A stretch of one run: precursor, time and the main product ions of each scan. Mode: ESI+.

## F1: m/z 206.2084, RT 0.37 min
122.0330 : 9609
123.0419 : 9999
124.0723 : 9409
128.9426 : 9409
157.0316 : 9804
158.9425 : 8430
166.0907 : 9015
170.0116 : 8625
189.0829 : 8235
192.0689 : 8820

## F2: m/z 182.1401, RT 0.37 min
91.0564 : 3371
95.0555 : 1780
102.9702 : 1970
123.0422 : 2273
136.0763 : 6703
139.0178 : 2084
148.0546 : 1855
157.9706 : 1932
161.0063 : 1855
165.0533 : 9999

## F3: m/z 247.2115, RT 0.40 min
118.0859 : 3622
140.9177 : 4254
183.1137 : 4095
196.0301 : 4095
200.0443 : 4095
201.0461 : 3465
225.1377 : 4883
229.2076 : 5748
230.0985 : 9999
231.1095 : 3938

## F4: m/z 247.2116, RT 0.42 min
99.0446 : 4258
116.0692 : 5372
155.9736 : 4815
199.0112 : 4351
200.0513 : 5645
203.0883 : 4630
220.1081 : 4536
230.0983 : 7498
235.1229 : 4721
245.1305 : 9999

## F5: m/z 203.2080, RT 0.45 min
78.9032 : 8725
120.0779 : 6507
130.9501 : 8725
141.0499 : 6347
146.0541 : 9999
157.0964 : 8725
161.1047 : 7141
167.1052 : 8572
186.9491 : 6980
187.0661 : 7778

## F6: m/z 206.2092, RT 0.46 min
127.0717 : 5079
143.0278 : 9999
145.9339 : 8030
170.1200 : 7376
180.8052 : 7865
186.9563 : 8195
188.1237 : 8030
188.9871 : 1639
190.1323 : 5079

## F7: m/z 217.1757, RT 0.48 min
141.0902 : 8092
142.0514 : 7649
158.1107 : 7061
164.0964 : 8384
168.0506 : 9999
174.1044 : 6915
177.0072 : 8238
196.0496 : 8092
201.1223 : 7061
204.9102 : 8676

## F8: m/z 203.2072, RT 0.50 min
80.0813 : 8409
93.0217 : 8570
113.9629 : 6345
133.0144 : 7461
143.1112 : 8730
167.0898 : 9999
169.0866 : 6823
183.0249 : 8883
193.9766 : 8249
201.1702 : 7461

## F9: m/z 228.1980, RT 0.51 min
116.0758 : 4380
128.9509 : 5402
139.0719 : 3505
145.9293 : 9999
149.0564 : 3944
175.1432 : 3505
186.9548 : 6645
186.9766 : 4527
193.0826 : 3358
220.9417 : 3723

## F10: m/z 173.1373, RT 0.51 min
107.0813 : 4615
111.0797 : 5602
114.0884 : 3297
126.0242 : 3956
141.0572 : 1648
153.0907 : 4834
153.9598 : 5602
154.9689 : 9999
155.1076 : 2527
171.1736 : 3516

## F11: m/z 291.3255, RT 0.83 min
129.0904 : 3530
133.1046 : 3088
160.1290 : 9999
160.1548 : 2719
182.0820 : 2868
220.9485 : 3015
229.9867 : 1985
234.1152 : 2646
240.9326 : 2868
251.0946 : 2573

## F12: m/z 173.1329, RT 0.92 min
96.0208 : 9999
128.9862 : 8148
155.0984 : 6110
156.9601 : 6667
158.1180 : 7221

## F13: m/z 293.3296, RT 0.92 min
100.0736 : 6436
123.1066 : 6712
140.0340 : 5341
160.1347 : 6436
160.1548 : 6026
161.1410 : 5616
229.0733 : 9999
245.0770 : 5754
273.2127 : 9448
291.2311 : 5754

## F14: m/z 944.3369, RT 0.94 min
235.0573 : 7778
298.9842 : 7334
430.0406 : 8221
535.9554 : 9999
677.4338 : 7113
723.6071 : 6891
728.8625 : 6664
741.8239 : 8442
766.9083 : 7334
775.4252 : 6664

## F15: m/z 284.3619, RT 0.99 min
111.0905 : 7690
163.1475 : 9613
165.0491 : 8651
196.0363 : 9228
239.0211 : 8847
242.9783 : 9809
257.1945 : 9999
265.2408 : 9613
266.2489 : 9423
282.1304 : 7499

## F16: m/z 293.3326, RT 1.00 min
127.0408 : 9999
150.0960 : 7586
155.1031 : 5860
158.0012 : 6206
160.0589 : 7240
160.1337 : 9138
180.0735 : 7931
235.0567 : 7755
235.9973 : 6206
252.8979 : 9653

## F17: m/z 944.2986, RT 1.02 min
89.0974 : 9583
422.9755 : 9999
602.9376 : 6041
621.0282 : 7915
690.0559 : 7083
793.9805 : 6252
799.9127 : 6457
832.9919 : 8752
842.3451 : 6873
867.0519 : 6457

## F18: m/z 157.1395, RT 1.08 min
88.0169 : 5606
96.9628 : 7124
113.0539 : 6818
113.9613 : 9999
137.0243 : 8636
137.9623 : 6362
141.0884 : 5911
141.9525 : 5000
155.0462 : 2878
155.1007 : 6362

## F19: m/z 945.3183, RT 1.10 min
140.0668 : 7411
179.1030 : 9999
213.1069 : 7037
456.9363 : 5373
540.8859 : 7224
632.9968 : 6112
648.9214 : 6855
686.9491 : 5742
823.8794 : 5000
927.7820 : 5000

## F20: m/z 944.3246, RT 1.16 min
151.0629 : 3750
487.8954 : 5419
492.9721 : 6668
694.9777 : 9999
709.7439 : 8127
714.0286 : 8333
769.8863 : 9166
836.7744 : 7501
846.2009 : 4583
859.7071 : 5628

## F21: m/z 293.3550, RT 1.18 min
158.1137 : 3261
159.9532 : 2481
160.1283 : 9999
177.0899 : 2907
199.1776 : 2907
209.1110 : 2978
257.1115 : 2198
274.2184 : 2127
275.2210 : 2695
278.1769 : 2624

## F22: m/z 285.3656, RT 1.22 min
88.8926 : 9999
97.0665 : 7692
151.1459 : 7692
193.9964 : 7845
203.1512 : 8310
205.0446 : 7998
237.0559 : 8310
242.9776 : 7692
265.0399 : 8769
283.1732 : 8616

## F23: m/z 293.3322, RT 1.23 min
136.8773 : 3523
147.9872 : 4951
160.1310 : 9999
179.0760 : 6093
200.0687 : 4951
205.0788 : 4570
225.8135 : 3999
229.2202 : 4475
237.0253 : 3903
250.9931 : 3808

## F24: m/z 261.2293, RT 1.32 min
101.0592 : 3674
119.1273 : 3674
129.0628 : 4694
130.9664 : 4082
132.0824 : 3774
132.1014 : 9999
225.0458 : 5307
244.1227 : 4082
245.1138 : 2856
245.1418 : 4694

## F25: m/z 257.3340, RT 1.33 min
123.0776 : 7968
135.1346 : 9999
167.1418 : 7188
187.9223 : 6094
205.1872 : 5313
209.0188 : 7659
229.2143 : 6251

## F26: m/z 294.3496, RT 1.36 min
103.0532 : 2937
124.9789 : 4055
160.1308 : 9999
219.9994 : 3147
235.0991 : 3357
241.0556 : 2937
257.2484 : 3008
263.0416 : 3217
273.0692 : 3427
279.0003 : 2866

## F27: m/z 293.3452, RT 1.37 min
91.0594 : 5351
111.0778 : 4648
121.0986 : 3244
122.1080 : 3508
127.0742 : 5000
160.1279 : 9999
179.0466 : 5000
183.0952 : 4472
209.0761 : 3508
233.0775 : 3156

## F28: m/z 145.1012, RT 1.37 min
99.0428 : 2018
107.0855 : 4404
122.0135 : 2751
125.0935 : 4863
127.0675 : 1193
128.9497 : 3579
129.1147 : 5595
143.1055 : 9999

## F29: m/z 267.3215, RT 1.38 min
130.9663 : 9999
146.9504 : 7884
147.1121 : 9422
177.0076 : 8268
198.0192 : 8268
207.1012 : 9999
209.0790 : 9614
223.0410 : 9422
247.1303 : 8461
265.1448 : 9422

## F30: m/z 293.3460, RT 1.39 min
123.0399 : 4904
160.1303 : 9999
161.1354 : 7735
166.0910 : 7735
179.0679 : 7735
181.0598 : 8300
199.0874 : 9619
206.0401 : 9435
251.0433 : 6981
255.2728 : 6036

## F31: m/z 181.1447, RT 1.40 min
97.9704 : 4409
98.0019 : 4301
100.9330 : 6235
116.8618 : 4838
123.0399 : 4731
139.9628 : 5375
141.9543 : 9999
147.0638 : 4516
147.1193 : 6020
165.0841 : 4946

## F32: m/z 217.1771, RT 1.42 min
133.9319 : 9999
164.0533 : 3590
195.0120 : 9999
197.1129 : 7695
215.0920 : 9231

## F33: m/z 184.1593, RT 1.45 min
114.0864 : 2749
114.9616 : 2137
140.0453 : 3205
141.9573 : 9999
142.1228 : 2367
142.1703 : 1069
148.0016 : 2824
151.0773 : 3589
155.0260 : 3054
167.1030 : 2824

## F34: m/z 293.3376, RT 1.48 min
118.0889 : 3257
123.0418 : 3257
133.0099 : 5039
141.0453 : 3642
142.1108 : 3488
160.1347 : 9999
165.0512 : 4187
178.9771 : 3332
181.0852 : 3410
211.0919 : 4262

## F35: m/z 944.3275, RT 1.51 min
518.9561 : 9146
533.8073 : 8576
553.9050 : 9428
582.0590 : 9999
718.7394 : 8576
724.7858 : 9717
764.7404 : 8576
770.6123 : 7716
836.7366 : 7427
897.7846 : 7716

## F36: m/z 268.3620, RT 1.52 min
97.0956 : 2884
113.9459 : 8263
137.1355 : 6152
143.1063 : 6536
149.0125 : 9999
207.0520 : 8648
209.0699 : 2500
210.9529 : 5189
250.0034 : 9231
266.2229 : 7879

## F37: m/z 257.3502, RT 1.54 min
104.0796 : 6999
107.0894 : 9999
133.0970 : 8999
172.9770 : 7399
215.2025 : 7199
238.2240 : 9999
239.1462 : 7199
240.1227 : 9599
240.1567 : 9999
255.1169 : 7599

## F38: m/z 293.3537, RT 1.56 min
83.1153 : 5000
123.0463 : 6342
160.1343 : 9268
164.1525 : 6217
207.0636 : 4754
211.0629 : 5120
273.2188 : 9999
274.0494 : 5731
291.0816 : 9268
291.1209 : 5731

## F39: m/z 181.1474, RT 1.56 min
97.9683 : 6113
107.1368 : 4555
117.9959 : 5112
118.0392 : 4665
137.0594 : 9555
139.9697 : 3889
141.9553 : 7109
155.0728 : 3889
159.9734 : 6445
179.0676 : 9999

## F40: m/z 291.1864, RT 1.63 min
95.0905 : 2932
123.0427 : 4084
139.0386 : 2827
146.1120 : 2146
147.0467 : 2356
157.0991 : 2512
160.1302 : 9999
165.0562 : 4030
207.0609 : 2303
289.1247 : 2198

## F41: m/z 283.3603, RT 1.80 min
182.0947 : 4326
195.0115 : 4423
223.0957 : 9999
243.2258 : 4326
247.2363 : 4904
255.0664 : 5000
263.1864 : 3845
265.0784 : 4423
266.2265 : 4231
281.1345 : 4519

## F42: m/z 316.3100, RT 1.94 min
146.0313 : 8777
180.9807 : 9388
188.9094 : 9999
205.0942 : 9999
207.0309 : 9999
217.0533 : 9388
221.0321 : 9388
225.0052 : 8981
229.9362 : 1021
296.1460 : 8370

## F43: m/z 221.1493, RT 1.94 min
140.9614 : 9999
201.0054 : 4167
219.0926 : 7363

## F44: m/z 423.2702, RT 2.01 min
118.0964 : 3921
123.0448 : 4480
135.0383 : 4480
139.0367 : 3921
180.0719 : 4079
223.0928 : 5839
225.1039 : 9999
325.0898 : 3278
361.0507 : 3440
387.0949 : 4960

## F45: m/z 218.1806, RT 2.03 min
128.9845 : 5058
132.9720 : 4598
137.1275 : 5170
144.0840 : 4827
155.1040 : 4827
175.0314 : 6090
181.0398 : 5287
183.1002 : 9999
203.0902 : 5170
208.0835 : 7239

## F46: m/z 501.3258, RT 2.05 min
137.0597 : 7742
237.0174 : 6776
248.0210 : 6450
249.0217 : 7579
281.1365 : 6450
285.1076 : 7098
309.0464 : 8386
336.0807 : 9999
380.9720 : 6613
445.1346 : 6291

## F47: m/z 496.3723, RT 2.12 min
154.0612 : 5224
185.0800 : 9999
205.2166 : 3291
209.0772 : 6386
265.1028 : 3095
281.0988 : 3354
283.1151 : 3161
295.1090 : 3225
311.1136 : 5224
347.1285 : 4968

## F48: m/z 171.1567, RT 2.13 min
111.0049 : 4882
125.0596 : 9999
127.1018 : 5593
141.0482 : 6309
142.0548 : 2023
155.1161 : 5357
167.0087 : 5593
169.0548 : 6187
169.0775 : 5833

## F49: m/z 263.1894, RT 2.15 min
116.0703 : 3112
128.9844 : 2575
174.8182 : 3112
193.0039 : 2695
203.0824 : 4670
218.0777 : 2993
231.0541 : 2754
245.0929 : 9999
251.0924 : 3652
261.1284 : 2695

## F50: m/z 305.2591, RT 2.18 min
110.9694 : 1953
122.0340 : 2773
137.0586 : 9999
138.0645 : 2032
170.0909 : 2110
207.0367 : 2305
222.0331 : 2070
223.0454 : 2187
225.0828 : 2110
245.0279 : 1914

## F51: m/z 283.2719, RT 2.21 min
116.0722 : 6751
130.0827 : 6623
187.0377 : 6363
195.1235 : 7139
223.0908 : 6751
223.1195 : 8702
238.0754 : 7793
247.2381 : 5975
273.1232 : 6884
281.1389 : 9999

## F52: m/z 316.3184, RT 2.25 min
102.0897 : 7326
113.0608 : 4884
144.0925 : 4198
148.9605 : 4808
165.0578 : 4808
185.0783 : 5571
194.0534 : 9999
197.0776 : 6561
251.0875 : 5419
263.0959 : 4732

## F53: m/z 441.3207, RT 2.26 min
155.0618 : 7969
191.1039 : 6877
196.9747 : 7657
267.1581 : 6720
297.8644 : 6564
352.1860 : 6720
368.0529 : 9999
385.1281 : 7345
423.4442 : 6720
435.5063 : 6877

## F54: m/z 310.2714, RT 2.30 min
173.0620 : 3662
175.0375 : 4787
185.0777 : 3449
200.9627 : 3520
207.0604 : 4719
239.0125 : 3662
251.0926 : 9999
267.0273 : 3381
291.1737 : 3662
294.1797 : 3591

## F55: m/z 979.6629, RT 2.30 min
185.0805 : 1088
304.3274 : 1294
318.1301 : 1177
385.0996 : 1206
411.1185 : 1235
494.9948 : 1412
501.1571 : 9999
503.1861 : 1647
765.9714 : 1382
844.6411 : 1352

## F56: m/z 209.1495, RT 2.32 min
133.0244 : 8773
135.0402 : 8571
137.0292 : 9386
137.9883 : 8773
149.0548 : 7548
163.0694 : 9999
173.0462 : 9386
178.0715 : 8571
187.0728 : 9796
189.9196 : 8160

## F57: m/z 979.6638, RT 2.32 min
135.0587 : 545
350.8903 : 622
369.1100 : 947
453.1380 : 674
475.6801 : 558
499.2006 : 571
501.1576 : 9999
501.9609 : 674
502.1555 : 1388
503.1700 : 1517

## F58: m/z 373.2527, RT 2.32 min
176.9580 : 6128
200.9175 : 9354
221.0434 : 4677
233.7868 : 5483
257.0612 : 9999
275.1326 : 7906
279.0013 : 8064
321.1113 : 8386
353.1229 : 5806
371.1314 : 4677

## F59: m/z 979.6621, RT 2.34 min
87.0137 : 859
123.0073 : 859
317.0306 : 894
484.1895 : 912
501.1554 : 9999
502.1600 : 3972
503.1621 : 1269
631.1117 : 841
710.1221 : 876
842.7853 : 1055

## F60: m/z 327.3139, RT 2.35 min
114.1357 : 5473
133.0850 : 9999
177.1064 : 4631
192.0784 : 4631
193.0448 : 5683
233.0936 : 5366
259.0750 : 6103
261.9367 : 6948
285.3086 : 6420
286.2915 : 4841

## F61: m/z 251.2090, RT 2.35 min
112.0282 : 5502
132.9693 : 5102
137.0595 : 5301
191.0703 : 5400
205.0453 : 7001
208.0797 : 5000
217.0996 : 4301
231.1018 : 4401
232.0730 : 9999
249.0683 : 4301

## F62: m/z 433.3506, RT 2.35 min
94.0364 : 5060
127.0366 : 9999
153.0706 : 5543
209.0769 : 5181
257.1364 : 4818
294.0737 : 5663
304.0878 : 6384
373.1121 : 5543
391.1248 : 4939
420.0916 : 4939

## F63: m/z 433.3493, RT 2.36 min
222.9529 : 6583
227.1740 : 5953
257.1320 : 9999
264.0570 : 7090
268.0624 : 5700
342.1301 : 7344
343.1062 : 5573
394.1217 : 7725
415.2321 : 5953
431.1887 : 6837

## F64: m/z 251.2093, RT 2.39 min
105.0715 : 5463
117.0928 : 5113
133.0384 : 5930
141.1409 : 5231
167.0242 : 5113
191.0624 : 4533
202.0703 : 5930
217.0590 : 5698
229.0678 : 9999
231.0296 : 4650

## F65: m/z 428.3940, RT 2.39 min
133.0870 : 2387
149.0404 : 2289
167.0679 : 2438
204.0723 : 2488
219.0542 : 2837
219.1337 : 2438
314.1466 : 2387
411.2164 : 9999
412.2161 : 3283
412.2455 : 4428

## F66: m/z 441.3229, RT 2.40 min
113.0204 : 7777
123.0958 : 7592
147.0405 : 8147
330.1823 : 7962
349.0667 : 9999
355.0556 : 8703
384.1908 : 8888
427.1986 : 9073
436.2119 : 8888
439.2261 : 8703

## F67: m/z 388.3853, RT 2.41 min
103.0476 : 766
133.0865 : 1124
177.1116 : 792
260.3034 : 754
327.2011 : 1022
359.1051 : 741
370.7867 : 651
371.2262 : 9999
372.2239 : 1290
373.2365 : 715

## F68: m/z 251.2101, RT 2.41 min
107.0490 : 6842
119.8629 : 7543
120.0787 : 7195
172.9757 : 6318
203.0500 : 7019
207.1108 : 6490
208.9620 : 9999
233.0239 : 9646
235.0971 : 9126
249.1105 : 9470

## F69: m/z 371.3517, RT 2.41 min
177.1103 : 9999
179.0102 : 5800
195.1242 : 5433
211.0094 : 5185
217.0529 : 5800
302.1514 : 5433
311.1344 : 7035
323.0363 : 6172
369.1831 : 5061
369.2151 : 5800

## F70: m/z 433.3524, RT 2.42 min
173.9926 : 7286
209.8893 : 9999
267.1185 : 8474
279.0182 : 5933
280.0895 : 7795
307.0451 : 8138
327.0509 : 8646
379.1792 : 7795
395.0864 : 7286
431.1847 : 6270

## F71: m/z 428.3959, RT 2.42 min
195.1273 : 3332
251.1266 : 6357
295.1089 : 3257
306.9959 : 3100
338.2508 : 3332
339.8667 : 3410
362.1282 : 3022
364.1152 : 3257
411.2181 : 9999
412.2301 : 3720

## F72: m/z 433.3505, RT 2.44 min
117.0643 : 7998
193.1525 : 9999
212.0682 : 8359
218.9947 : 9272
280.0756 : 8359
304.0874 : 8179
317.1118 : 8906
329.0578 : 7818
332.2130 : 8359
412.2200 : 9086

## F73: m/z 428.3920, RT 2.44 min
151.1096 : 3125
209.7707 : 2954
223.0595 : 3125
235.9517 : 2898
282.0773 : 3239
306.0477 : 3125
350.1931 : 2898
352.0612 : 2898
411.2162 : 9999
412.2300 : 3921

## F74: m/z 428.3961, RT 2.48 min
111.0424 : 1044
123.0425 : 1276
133.0839 : 1067
162.9623 : 1345
229.1304 : 1091
323.1668 : 1230
368.2041 : 1137
384.1235 : 1368
411.2198 : 9999
412.2313 : 2344

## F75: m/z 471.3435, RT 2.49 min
110.0695 : 7109
123.0427 : 5331
133.0862 : 6220
243.0866 : 5556
295.1870 : 5445
357.0861 : 4668
385.0288 : 4668
421.0830 : 5667
455.2505 : 9999
469.1665 : 8554

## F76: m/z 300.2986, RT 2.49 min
126.0538 : 4066
143.0928 : 4237
193.1369 : 4829
205.0850 : 4237
239.1691 : 5422
245.1486 : 5590
257.2465 : 9999
261.0548 : 4829
283.2148 : 4321
298.1380 : 4743

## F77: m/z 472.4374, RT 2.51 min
137.0571 : 1555
159.1115 : 1626
258.0957 : 2438
315.8906 : 1555
325.1208 : 1766
389.1869 : 1837
407.0129 : 1908
440.1807 : 1555
455.2452 : 9999
456.2507 : 4523

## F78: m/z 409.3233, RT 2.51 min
124.0356 : 6467
137.0245 : 8083
186.8115 : 7057
189.1277 : 6322
190.0730 : 6322
232.0495 : 6909
234.1550 : 9999
258.8668 : 6909
301.1556 : 6760
356.0567 : 6467

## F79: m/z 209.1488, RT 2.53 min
119.0855 : 5626
122.0644 : 5315
149.0618 : 5155
157.0498 : 9999
157.1371 : 2031
191.1471 : 6408
207.0960 : 7030
207.1304 : 6408

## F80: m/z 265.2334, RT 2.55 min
111.0548 : 9427
161.0927 : 9243
168.0280 : 9049
177.0131 : 8297
193.0827 : 8865
220.0735 : 8486
221.0339 : 9999
247.1290 : 9999
248.1278 : 8486
263.1000 : 9049

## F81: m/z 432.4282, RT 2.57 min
90.0350 : 949
133.0813 : 1019
177.1136 : 1705
221.1372 : 1880
264.1335 : 931
327.1984 : 1494
371.2299 : 984
415.2531 : 9999
416.2510 : 4482
418.2679 : 1406

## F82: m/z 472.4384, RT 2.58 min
99.0448 : 1714
177.0552 : 1150
243.1270 : 1150
275.1479 : 1267
285.1227 : 1080
323.0634 : 1103
411.2377 : 1197
421.8742 : 1385
455.2481 : 9999
456.2496 : 4084

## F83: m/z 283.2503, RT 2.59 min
145.1061 : 5890
207.0640 : 5234
224.0228 : 5608
236.0794 : 8695
242.0823 : 5516
245.0637 : 5234
251.0802 : 9251
259.0690 : 6167
265.1367 : 7663
281.1348 : 9999

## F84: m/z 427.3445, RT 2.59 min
104.0677 : 5092
193.1159 : 4340
195.0704 : 4528
234.0384 : 4528
257.0952 : 5092
265.1394 : 9999
294.1818 : 4528
311.0943 : 4904
331.0778 : 4150
385.0940 : 4057

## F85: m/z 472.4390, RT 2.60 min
136.0401 : 800
183.0705 : 771
239.1472 : 886
261.1304 : 1028
289.1547 : 1000
305.1552 : 857
380.1573 : 829
455.2475 : 9999
456.2490 : 2942
456.3051 : 957

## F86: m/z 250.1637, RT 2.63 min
98.9752 : 9999
119.0964 : 6666
124.9896 : 5219
185.0385 : 7245
185.0818 : 5219
190.0608 : 5944
195.0087 : 6959
204.0876 : 5073
207.0863 : 6377
233.1388 : 7105

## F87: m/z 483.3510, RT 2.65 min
137.0599 : 9999
165.0536 : 2452
265.0769 : 2452
297.1087 : 3584
315.1221 : 3677
327.1241 : 2782
329.0127 : 2593
331.0733 : 2546
333.1004 : 2641
481.2877 : 2641

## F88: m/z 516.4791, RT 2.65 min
99.0465 : 1653
111.0434 : 1760
213.1105 : 1839
305.1581 : 2267
313.0797 : 1600
455.2497 : 1627
499.1705 : 1440
499.2734 : 9999
499.3275 : 1520
500.2814 : 3066

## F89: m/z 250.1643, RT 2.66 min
125.0942 : 8554
135.0277 : 9999
155.0603 : 7393
163.0833 : 6087
185.0873 : 6666
198.0186 : 6231
217.0542 : 6522
222.1023 : 6231
230.0669 : 8406
231.1396 : 9129

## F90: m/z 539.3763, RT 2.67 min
99.0445 : 7196
173.0895 : 7332
188.1426 : 6662
210.0664 : 6932
268.0766 : 9329
281.1340 : 9999
284.1079 : 6932
366.0819 : 7061
389.1176 : 6662
537.2273 : 6398

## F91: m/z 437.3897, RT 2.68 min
75.0125 : 9999
132.0818 : 8253
179.1766 : 7933
213.0737 : 8568
240.0979 : 7619
243.0795 : 7299
279.1090 : 8253
430.6979 : 7141
435.2194 : 7461
435.7967 : 7461

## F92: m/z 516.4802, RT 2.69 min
177.1313 : 659
219.1169 : 648
239.1490 : 1116
261.1292 : 1495
310.0131 : 648
349.1859 : 1016
499.2719 : 9999
499.3453 : 937
500.2776 : 2800
501.2722 : 1183

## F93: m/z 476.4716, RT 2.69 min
133.0853 : 4253
177.1103 : 1171
221.1370 : 1263
265.1643 : 940
327.1957 : 970
353.2136 : 1017
371.2270 : 1987
415.2531 : 1756
459.2772 : 9999
460.2827 : 2250

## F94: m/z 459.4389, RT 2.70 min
133.0860 : 9999
148.0495 : 4154
175.1006 : 3309
177.1132 : 5491
183.0649 : 3591
238.1776 : 3168
284.1715 : 3168
309.1868 : 3591
380.1143 : 3309
415.2501 : 7955

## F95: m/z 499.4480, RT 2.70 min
195.8876 : 4445
239.1445 : 4640
261.1313 : 9999
271.0946 : 4968
284.9637 : 3793
287.1412 : 3856
305.1601 : 6995
329.1278 : 4118
446.1006 : 3529
497.2325 : 4577

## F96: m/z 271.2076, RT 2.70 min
122.0856 : 8269
123.0770 : 7882
154.1002 : 8078
169.0863 : 9999
209.0811 : 9617
214.9425 : 9038
216.0876 : 8269
263.8448 : 8269
269.1171 : 9808
269.1589 : 8651

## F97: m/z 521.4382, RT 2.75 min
122.9335 : 6496
131.0500 : 7016
166.0826 : 6235
263.1211 : 6496
291.1712 : 7016
405.0490 : 7536
430.1814 : 6626
459.2710 : 9999
502.2759 : 6496
507.2000 : 7797

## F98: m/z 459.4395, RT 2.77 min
89.0686 : 2629
133.0855 : 9999
177.1061 : 5361
199.0753 : 2527
225.1191 : 2680
249.1101 : 2629
301.0461 : 2834
383.1577 : 2937
395.1182 : 3042
416.1330 : 2834

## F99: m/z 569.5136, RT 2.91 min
237.0057 : 5578
249.1140 : 9329
250.1225 : 6059
255.0815 : 7020
267.0965 : 5290
293.0927 : 5866
294.0167 : 5578
535.5224 : 5673
566.2842 : 9999
566.3705 : 9329

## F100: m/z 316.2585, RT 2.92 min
181.0482 : 5961
207.1041 : 5049
237.0854 : 9999
243.0668 : 5351
279.1340 : 6060
287.0533 : 5153
296.1771 : 5351
296.7081 : 5252
297.1299 : 7978
314.0799 : 5153

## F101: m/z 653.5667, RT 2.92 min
203.2268 : 9408
262.0504 : 8426
321.1335 : 9608
354.8008 : 8818
369.2236 : 8818
417.1486 : 9017
474.0932 : 8626
496.9624 : 9800
581.6641 : 9999
635.1972 : 8626

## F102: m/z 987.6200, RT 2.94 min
181.0429 : 837
222.0813 : 837
300.0253 : 916
417.1611 : 916
474.2409 : 853
502.1192 : 869
503.1525 : 1027
505.1288 : 9999
506.1318 : 3332
507.1285 : 1611

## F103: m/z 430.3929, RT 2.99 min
116.0454 : 2579
123.1277 : 2222
143.8450 : 2063
159.0620 : 3689
178.1151 : 2142
216.1224 : 9999
294.1668 : 2301
368.1326 : 2261
413.7320 : 2697
427.1942 : 2420

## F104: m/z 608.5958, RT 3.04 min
75.9392 : 5841
133.0863 : 6629
282.2366 : 7417
357.2011 : 6740
485.3130 : 5955
518.7209 : 6854
576.3701 : 6180
591.3572 : 9999
601.7582 : 6066
606.2175 : 8651

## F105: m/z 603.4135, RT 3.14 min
149.1006 : 6859
184.0473 : 6509
197.0854 : 8834
235.1101 : 6974
263.1517 : 9999
265.1023 : 9299
425.1224 : 8604
462.2473 : 7094
495.6799 : 6629
600.1845 : 9184

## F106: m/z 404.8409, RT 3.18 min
111.0425 : 1895
131.0703 : 1807
167.0687 : 2478
393.2125 : 3120
393.7120 : 9999
394.2103 : 3966
394.7091 : 1807
397.7355 : 2478
402.2163 : 3149
403.1599 : 2420

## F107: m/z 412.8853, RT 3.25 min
133.0866 : 3252
177.1110 : 3540
263.1498 : 3703
274.1371 : 4155
285.0470 : 2676
296.1481 : 3745
307.1786 : 4567
375.1895 : 2922
404.2298 : 9999
411.2050 : 3908

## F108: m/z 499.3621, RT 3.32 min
151.0360 : 5401
273.0215 : 4163
289.1505 : 3578
315.1244 : 4016
348.1603 : 3651
425.1283 : 3505
478.2290 : 9999
478.7235 : 3431
497.1407 : 3723
497.1816 : 4089

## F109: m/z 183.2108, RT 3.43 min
126.0295 : 1824
135.0103 : 2920
139.0892 : 2774
140.0413 : 2920
141.9599 : 3285
145.1045 : 2263
156.1355 : 9999
165.0856 : 2992
169.0620 : 3137
181.0823 : 3721

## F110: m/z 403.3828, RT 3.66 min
155.0996 : 4877
165.1050 : 2829
221.1380 : 4877
235.8133 : 3073
239.0759 : 2829
249.1129 : 2878
279.8115 : 2878
296.1815 : 2829
317.1136 : 9999
319.1798 : 3269

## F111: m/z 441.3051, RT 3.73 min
124.0796 : 5601
133.0845 : 9999
144.0729 : 6750
177.1127 : 5351
188.0979 : 4402
199.1236 : 6202
210.1245 : 5302
221.1362 : 4201
232.1308 : 4549
439.2618 : 3301

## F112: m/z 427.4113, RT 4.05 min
151.1121 : 7793
254.1436 : 8054
355.0886 : 7793
358.1361 : 7533
388.1551 : 7403
409.2078 : 8054
411.1907 : 8310
425.2119 : 9999
425.2504 : 9999
425.2873 : 8705

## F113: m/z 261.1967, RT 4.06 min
134.0891 : 9648
173.0697 : 8101
176.1012 : 8620
195.0933 : 9999
199.0966 : 8962
203.9866 : 6893
210.1515 : 8448
218.0447 : 8962
243.2083 : 7754
259.0767 : 9305

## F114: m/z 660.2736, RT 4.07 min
124.0755 : 9105
232.1223 : 8749
234.1458 : 8924
297.1151 : 8924
398.2247 : 9818
431.9406 : 9105
435.9948 : 9281
539.9519 : 8749
645.2976 : 9818
646.3748 : 9999

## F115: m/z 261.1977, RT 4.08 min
149.1397 : 3905
163.0284 : 9999
169.0875 : 6405
169.1548 : 1874
173.0173 : 7030
174.9965 : 5312
175.0281 : 8594
211.1016 : 4528
218.9359 : 5625
245.1331 : 6872

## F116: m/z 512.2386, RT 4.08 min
133.0841 : 6308
177.1102 : 4321
199.1264 : 9999
243.1558 : 4902
252.0952 : 3154
265.1654 : 3835
271.1596 : 2863
323.9127 : 3108
350.1710 : 3496
510.2908 : 3010

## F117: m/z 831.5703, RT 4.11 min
181.0526 : 9677
203.0669 : 9999
230.0865 : 9677
326.1912 : 9677
503.2726 : 9999
531.5328 : 8710
551.3358 : 8871
580.2206 : 8549
700.0353 : 9032
828.2905 : 8710

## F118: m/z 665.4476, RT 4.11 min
214.1193 : 8676
221.1381 : 9117
265.1608 : 8676
307.1805 : 7354
323.0934 : 7795
326.0977 : 9852
346.1575 : 8236
381.6513 : 9999
403.9198 : 7795
507.2732 : 9117

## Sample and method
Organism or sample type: Homo sapiens
Acquired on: maXis
Preparation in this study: Moist swabs (50% ethanol), extracted in ethanol-water (1:1); reverse-phase C18 LC, ESI positive, Bruker maXis Impact MS/MS.
Study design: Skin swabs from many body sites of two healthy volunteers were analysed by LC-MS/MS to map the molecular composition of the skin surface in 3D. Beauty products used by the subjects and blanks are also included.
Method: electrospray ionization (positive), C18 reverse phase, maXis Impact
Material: skin swab
Clinical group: healthy
Extract: ethanol-water (1:1)
Dataset: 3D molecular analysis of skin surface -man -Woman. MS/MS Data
